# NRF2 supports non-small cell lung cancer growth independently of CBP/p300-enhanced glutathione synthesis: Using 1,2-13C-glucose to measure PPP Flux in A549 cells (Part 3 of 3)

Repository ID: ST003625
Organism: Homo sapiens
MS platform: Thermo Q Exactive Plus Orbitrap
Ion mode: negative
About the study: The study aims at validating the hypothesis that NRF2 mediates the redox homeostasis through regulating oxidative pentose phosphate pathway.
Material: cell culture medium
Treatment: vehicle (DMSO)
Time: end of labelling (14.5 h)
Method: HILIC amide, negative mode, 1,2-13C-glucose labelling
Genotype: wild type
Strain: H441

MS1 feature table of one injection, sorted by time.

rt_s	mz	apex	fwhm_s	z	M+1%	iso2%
280	368.058	1.2e5	3	-	-	-
280	295.018	1.2e5	9	-	-	-
280	387.036	1.1e5	3	-	-	-
280	731.115	8.8e4	7	-	-	-
280	255.685	8.6e4	5	-	-	-
280	125.899	1.5e5	5	-	-	-
280	189.040	8.5e4	20	-	-	-
280	347.043	1.1e5	7	-	-	-
280	116.887	8.4e4	2	-	-	-
281	116.933	3.4e5	3	-	-	-
281	566.106	2.8e5	5	-	-	-
281	269.026	1.2e5	7	-	-	-
281	377.737	9.9e4	4	-	-	-
281	576.595	8.0e4	6	-	-	-
281	376.734	8.2e5	8	3	76	-
281	78.958	4.5e5	17	-	-	-
281	116.968	1.1e5	3	-	-	-
281	282.299	9.5e4	7	-	-	-
281	384.061	2.6e5	8	-	-	-
281	377.403	2.3e5	6	-	-	-
282	174.946	5.3e5	41	-	-	-
282	376.390	1.2e5	3	-	-	-
282	372.559	1.5e5	6	-	-	-
282	94.979	8.9e5	2	-	-	-
282	116.923	9.7e4	10	-	-	-
283	154.938	7.9e4	5	-	-	-
283	120.020	8.3e5	2	-	-	-
283	106.040	6.5e5	2	-	-	-
283	60.001	1.6e5	3	-	-	-
283	116.886	1.0e5	3	-	-	-
283	61.989	1.0e5	4	-	-	-
283	135.944	7.1e5	13	-	-	-
283	198.983	1.4e5	22	-	-	-
283	373.061	1.0e5	5	-	-	-
283	456.995	1.2e5	12	-	-	-
284	116.933	3.0e5	1	-	-	-
284	505.088	1.1e5	2	-	-	-
285	120.021	7.3e5	19	-	-	-
285	106.040	4.0e5	1	-	-	-
285	225.185	8.8e4	14	-	-	-
285	116.968	9.4e4	4	-	-	-
285	505.421	9.1e4	3	-	-	-
286	125.899	1.7e5	3	-	-	-
286	293.786	8.7e4	3	-	-	-
287	116.933	3.6e5	3	-	-	-
287	154.938	8.8e4	6	-	-	-
287	68.013	1.6e5	14	-	-	-
287	92.024	7.9e4	3	-	-	-
287	106.040	4.2e5	2	-	-	-
287	283.297	8.5e4	3	-	-	-
287	383.321	8.0e4	5	-	-	-
288	60.001	1.5e5	5	-	-	-
288	293.536	9.9e4	18	-	-	-
288	378.564	9.0e4	3	-	-	-
288	94.979	9.5e5	4	-	-	-
288	271.798	8.7e4	4	-	-	-
288	283.788	9.8e4	1	-	-	-
288	378.814	8.0e4	3	-	-	-
288	269.212	7.9e4	7	-	-	-
289	253.217	8.7e4	29	-	-	-
289	363.067	7.8e4	3	-	-	-
289	382.066	1.6e5	4	-	-	-
289	125.899	1.4e5	5	-	-	-
289	378.399	1.1e5	5	-	-	-
290	365.063	1.4e5	2	-	-	-
290	60.031	1.6e5	5	-	-	-
290	382.400	9.5e4	4	-	-	-
290	382.820	1.4e5	4	-	-	-
290	505.421	8.6e4	3	-	-	-
290	252.924	8.5e4	40	-	-	-
290	135.944	7.7e5	7	-	-	-
291	116.933	3.2e5	4	-	-	-
291	197.154	9.3e4	10	-	-	-
292	115.039	6.0e5	6	-	-	-
292	116.968	9.8e4	6	-	-	-
292	155.063	8.4e4	6	-	-	-
292	135.944	8.8e5	2	-	-	-
292	352.927	8.4e4	7	-	-	-
293	118.926	6.0e5	11	-	-	-
293	283.537	1.5e5	2	-	-	-
293	381.881	1.2e5	19	-	-	-
293	378.564	9.6e4	11	-	-	-
293	377.731	9.4e5	12	-	-	-
293	142.015	6.7e5	9	1	14	-
293	282.544	6.4e5	20	-	-	-
293	133.013	3.2e5	25	-	-	-
293	125.899	2.4e5	5	-	-	-
293	391.716	1.8e5	4	-	-	-
293	248.960	1.3e5	53	-	-	-
293	385.392	1.1e5	4	-	-	-
293	248.962	1.1e5	5	-	-	-
293	171.873	1.0e5	24	-	-	-
293	248.847	9.8e4	3	-	-	-
293	378.399	8.3e4	5	-	-	-
293	140.961	7.8e4	10	-	-	-
294	135.944	1.0e6	1	-	-	-
294	382.820	1.5e5	4	-	-	-
294	217.011	1.4e5	25	-	-	-
294	95.951	8.5e5	16	-	-	-
294	384.724	5.5e5	15	-	-	-
294	567.099	1.7e5	3	-	-	-
294	565.605	1.7e5	2	-	-	-
294	505.087	9.3e4	6	-	-	-
294	293.891	8.6e4	25	-	-	-
294	288.040	4.4e5	17	2	44	-
294	362.398	2.6e5	14	3	77	-
294	510.762	1.4e5	4	-	-	-
294	209.040	1.0e5	6	-	-	-
294	141.021	9.0e4	2	-	-	-
294	118.926	6.1e5	50	-	-	-
294	282.795	5.3e5	10	-	-	-
294	233.924	2.1e5	50	-	-	-
294	577.088	1.2e5	11	-	-	-
294	364.046	9.7e4	7	-	-	-
294	347.735	9.1e4	2	-	-	-
295	384.389	8.5e5	16	-	-	-
295	273.883	4.9e5	46	-	-	-
295	314.930	3.5e5	58	-	-	-
295	283.046	2.9e5	3	-	-	-
295	140.985	2.9e5	113	-	-	-
295	385.058	2.5e5	6	-	-	-
295	315.928	1.7e5	48	-	-	-
295	392.051	1.6e5	7	-	-	-
295	248.986	1.5e5	54	-	-	-
295	351.860	1.3e5	19	-	-	-
295	420.902	1.0e5	11	-	-	-
295	249.100	9.5e4	7	-	-	-
295	277.074	8.8e4	4	-	-	-
295	202.025	8.2e4	10	-	-	-
295	288.291	3.6e5	7	-	-	-
295	378.065	2.7e5	7	-	-	-
295	410.083	2.1e5	5	-	-	-
295	390.047	1.1e5	7	-	-	-
295	355.557	9.6e4	2	-	-	-
295	566.096	6.4e5	10	2	63	-
295	166.022	2.0e5	58	-	-	-
295	365.063	1.6e5	10	-	-	-
295	271.547	1.6e5	3	-	-	-
295	371.727	8.7e4	3	-	-	-
295	125.899	2.7e5	3	-	-	-
295	292.891	2.6e5	47	-	-	-
295	144.065	7.9e4	16	-	-	-
296	577.589	1.2e5	6	-	-	-
296	133.922	8.8e4	17	-	-	-
296	347.735	8.3e4	2	-	-	-
296	132.922	5.7e5	28	-	-	-
296	116.933	4.5e5	3	-	-	-
296	270.889	1.7e5	14	-	-	-
296	389.712	1.4e5	8	-	-	-
296	565.605	1.0e5	1	-	-	-
296	271.798	8.4e4	6	-	-	-
297	286.912	3.7e5	47	-	-	-
297	218.963	8.2e4	7	-	-	-
297	72.992	1.6e5	8	-	-	-
297	407.415	1.0e5	3	-	-	-
297	388.316	8.3e4	7	-	-	-
297	217.011	1.8e5	11	-	-	-
297	325.184	1.6e5	6	-	-	-
297	136.891	1.2e5	13	-	-	-
297	159.029	8.8e4	5	-	-	-
298	297.153	1.2e5	9	-	-	-
298	155.063	9.7e4	6	-	-	-
298	174.933	9.6e4	20	-	-	-
298	114.933	1.0e6	56	-	-	-
298	112.954	7.5e5	67	-	-	-
298	196.902	5.0e5	40	-	-	-
298	167.877	2.8e5	49	-	-	-
298	274.880	2.6e5	20	-	-	-
298	169.876	2.3e5	2	-	-	-
298	209.934	1.9e5	40	-	-	-
298	116.923	1.5e5	6	-	-	-
298	103.002	1.3e5	38	-	-	-
298	248.962	1.0e5	10	-	-	-
298	234.958	8.9e4	44	-	-	-
298	287.911	8.0e4	10	-	-	-
299	121.028	6.0e5	138	-	-	-
299	116.933	4.6e5	3	-	-	-
299	125.899	2.3e5	5	-	-	-
299	137.026	1.0e5	11	-	-	-
299	99.924	2.3e5	26	-	-	-
299	197.902	9.4e4	14	-	-	-
299	124.990	9.2e4	18	-	-	-
299	169.876	2.4e5	7	-	-	-
299	224.877	2.0e5	58	-	-	-
299	316.982	1.2e5	38	-	-	-
299	154.938	9.3e4	6	-	-	-
299	343.046	9.1e4	15	-	-	-
299	293.787	8.1e4	3	-	-	-
300	85.998	1.1e5	18	-	-	-
300	379.065	1.1e5	4	-	-	-
300	103.955	1.1e5	50	-	-	-
300	248.846	9.6e4	4	-	-	-
300	134.046	5.1e5	45	-	-	-
300	60.001	1.6e5	3	-	-	-
300	116.886	1.6e5	4	-	-	-
300	303.013	1.6e5	50	-	-	-
300	134.893	3.6e5	50	-	-	-
300	210.900	1.7e5	40	-	-	-
300	518.752	1.1e5	2	-	-	-
301	192.911	6.6e5	43	-	-	-
301	116.933	4.7e5	2	-	-	-
301	78.958	4.3e5	62	-	-	-
301	511.090	3.0e5	10	-	-	-
301	311.169	2.0e5	54	-	-	-
301	220.970	1.5e5	16	-	-	-
301	149.944	1.4e5	72	-	-	-
301	383.818	1.1e5	5	-	-	-
301	210.931	6.4e5	54	-	-	-
301	60.019	2.1e5	2	-	-	-
301	428.838	1.1e5	22	-	-	-
301	194.914	9.0e4	15	-	-	-
301	370.869	1.3e5	38	-	-	-
301	339.327	7.9e4	12	-	-	-
301	237.364	7.8e4	3	-	-	-
302	196.909	1.6e5	21	-	-	-
302	62.984	1.0e5	7	-	-	-
302	155.064	9.8e4	4	-	-	-
302	142.015	4.3e5	10	-	-	-
302	125.899	2.5e5	4	-	-	-
302	116.968	1.6e5	4	-	-	-
302	249.100	8.5e4	7	-	-	-
302	169.992	8.1e4	16	-	-	-
302	372.319	7.9e4	6	-	-	-
302	60.031	1.7e5	4	-	-	-
302	60.019	2.3e5	2	-	-	-
302	244.357	8.5e4	9	-	-	-
303	271.798	8.3e4	4	-	-	-
303	284.919	1.2e5	18	-	-	-
303	250.695	1.0e5	2	-	-	-
304	116.933	4.2e5	3	-	-	-
304	60.019	1.8e5	1	-	-	-
305	383.066	4.7e5	24	2	57	-
305	226.875	1.1e5	7	-	-	-
305	310.648	1.1e5	5	-	-	-
305	350.860	4.3e5	30	-	-	-
305	62.003	2.3e5	4	-	-	-
305	125.899	2.3e5	1	-	-	-
305	116.923	1.4e5	11	-	-	-
305	155.063	9.3e4	4	-	-	-
305	60.031	1.6e5	4	-	-	-
305	176.842	9.4e4	25	-	-	-
305	306.452	9.4e4	4	-	-	-
306	219.007	1.7e5	85	-	-	-
306	388.812	1.8e5	10	-	-	-
306	394.057	9.4e4	5	-	-	-
306	125.899	2.7e5	3	-	-	-
306	60.019	2.5e5	2	-	-	-
306	311.902	9.1e4	27	-	-	-
306	410.585	9.0e4	3	-	-	-
307	169.876	2.6e5	2	-	-	-
307	248.846	8.2e4	8	-	-	-
307	116.933	4.9e5	5	-	-	-
307	217.011	1.6e5	3	-	-	-
307	511.759	1.4e5	11	-	-	-
307	388.561	2.0e5	12	-	-	-
307	407.081	8.9e4	10	-	-	-
308	95.951	7.2e5	37	-	-	-
308	328.070	1.4e5	2	-	-	-
308	130.991	9.0e4	13	-	-	-
308	232.924	1.1e6	78	-	-	-
308	310.902	4.2e5	51	-	-	-
308	130.956	1.3e5	23	-	-	-
308	383.818	1.3e5	8	-	-	-
308	518.752	7.9e4	6	-	-	-
309	250.981	3.1e5	49	-	-	-
309	173.003	2.2e5	50	-	-	-
309	234.921	1.4e5	48	-	-	-
309	217.011	1.7e5	2	-	-	-
309	116.886	1.5e5	7	-	-	-
309	310.648	1.2e5	4	-	-	-
309	238.950	1.2e5	42	-	-	-
309	120.021	4.4e5	5	-	-	-
309	384.060	1.0e5	5	-	-	-
309	165.021	8.9e4	21	-	-	-
309	368.871	1.1e5	26	-	-	-
309	297.171	8.4e4	7	-	-	-
310	394.057	1.0e5	4	-	-	-
310	125.899	2.4e5	3	-	-	-
310	155.064	8.6e4	4	-	-	-
310	252.978	1.5e5	40	-	-	-
310	137.026	9.3e4	6	-	-	-
311	76.969	1.5e5	27	-	-	-
311	169.876	2.0e5	2	-	-	-
311	392.051	7.8e4	3	-	-	-
311	125.899	2.3e5	4	-	-	-
311	216.992	9.6e4	21	-	-	-
311	137.985	7.8e4	39	-	-	-
312	383.317	4.2e5	22	-	-	-
312	339.904	1.9e5	68	-	-	-
312	512.092	7.7e4	2	-	-	-
312	200.022	1.2e5	26	-	-	-
312	211.170	8.3e4	19	-	-	-
312	511.424	2.5e5	18	-	-	-
312	116.968	1.4e5	7	-	-	-
312	143.914	1.1e5	5	-	-	-
312	378.564	7.9e4	3	-	-	-
313	155.063	1.0e5	6	-	-	-
313	342.925	9.1e4	41	-	-	-
313	249.100	8.7e4	10	-	-	-
313	288.909	2.0e5	25	-	-	-
313	184.937	1.2e5	6	-	-	-
313	391.908	2.6e5	49	-	-	-
313	518.417	1.2e5	2	-	-	-
313	391.717	1.1e5	6	-	-	-
313	334.938	1.0e5	29	-	-	-
313	116.933	4.5e5	3	-	-	-
313	120.021	3.2e5	5	-	-	-
314	142.015	3.6e5	13	-	-	-
314	116.923	1.6e5	10	-	-	-
314	248.962	9.1e4	19	-	-	-
314	355.978	2.2e5	53	1	23	-
314	169.876	2.2e5	3	-	-	-
314	154.938	1.0e5	4	-	-	-
314	225.185	8.4e4	12	-	-	-
314	248.846	8.3e4	7	-	-	-
314	295.920	1.6e5	6	-	-	-
314	284.919	1.2e5	3	-	-	-
314	95.980	9.6e4	20	-	-	-
314	392.908	9.3e4	30	-	-	-
314	327.003	8.2e4	12	-	-	-
315	137.939	5.5e5	37	-	-	-
315	154.994	1.6e5	75	-	-	-
315	306.251	1.2e5	2	-	-	-
315	371.393	7.7e4	4	-	-	-
315	237.951	2.0e5	57	-	-	-
315	217.011	1.5e5	3	-	-	-
315	116.923	1.2e5	4	-	-	-
315	161.913	1.2e5	49	-	-	-
316	116.933	4.3e5	2	-	-	-
316	372.068	8.8e4	2	-	-	-
316	125.899	2.7e5	13	-	-	-
317	169.876	2.1e5	1	-	-	-
317	279.997	8.6e4	6	-	-	-
317	217.011	1.3e5	3	-	-	-
317	139.937	1.0e5	34	-	-	-
317	95.975	7.7e4	18	-	-	-
318	382.820	8.6e4	5	-	-	-
318	116.933	5.0e5	9	-	-	-
319	60.019	2.3e5	2	-	-	-
319	120.021	2.3e5	1	-	-	-
319	116.923	1.5e5	5	-	-	-
319	343.059	8.0e4	11	-	-	-
320	169.876	2.1e5	5	-	-	-
320	116.968	1.4e5	4	-	-	-
320	168.066	7.7e4	2	-	-	-
320	155.063	9.3e4	4	-	-	-
320	310.648	8.9e4	1	-	-	-
321	217.011	1.5e5	3	-	-	-
321	114.935	1.1e6	179	-	-	-
321	243.368	2.0e5	3	-	-	-
321	273.891	1.2e5	10	-	-	-
321	116.923	1.2e5	5	-	-	-
321	120.021	2.5e5	3	-	-	-
321	248.986	1.1e5	26	-	-	-
321	407.081	9.9e4	2	-	-	-
322	154.938	1.0e5	5	-	-	-
322	256.961	3.3e5	54	-	-	-
322	248.847	8.5e4	6	-	-	-
322	298.060	7.9e4	18	-	-	-
322	99.924	2.2e5	18	-	-	-
323	125.899	2.5e5	5	-	-	-
323	155.063	8.8e4	2	-	-	-
323	268.130	8.3e4	8	-	-	-
323	310.848	8.2e4	2	-	-	-
323	279.000	1.1e5	5	-	-	-
323	304.928	9.1e4	7	-	-	-
323	302.055	2.0e5	62	-	-	-
323	222.968	9.3e4	15	-	-	-
323	518.418	8.6e4	3	-	-	-
323	394.308	8.3e4	2	-	-	-
324	120.021	3.0e5	2	-	-	-
324	129.018	1.1e5	67	-	-	-
324	382.820	9.2e4	2	-	-	-
324	325.967	7.8e4	6	-	-	-
324	217.107	7.7e4	6	-	-	-
325	169.876	2.0e5	4	-	-	-
325	348.042	2.8e5	83	-	-	-
325	384.724	2.6e5	2	-	-	-
325	132.922	4.3e5	22	-	-	-
326	120.021	2.1e5	2	-	-	-
326	61.019	1.8e5	2	-	-	-
326	116.968	1.2e5	4	-	-	-
326	306.452	1.1e5	2	-	-	-
326	371.058	1.0e5	7	-	-	-
326	155.063	9.5e4	4	-	-	-
326	237.030	8.0e4	6	-	-	-
327	310.648	9.9e4	2	-	-	-
327	355.081	7.9e4	6	-	-	-
327	136.990	5.3e5	73	-	-	-
327	120.021	2.1e5	2	-	-	-
327	169.876	2.0e5	2	-	-	-
327	217.011	1.6e5	6	-	-	-
327	336.898	9.1e4	28	-	-	-
327	387.070	8.5e4	4	-	-	-
328	116.886	1.2e5	3	-	-	-
328	383.818	9.1e4	3	-	-	-
328	137.026	9.8e4	22	-	-	-
328	483.588	8.2e4	2	-	-	-
328	116.933	5.4e5	3	-	-	-
329	134.046	5.1e5	17	-	-	-
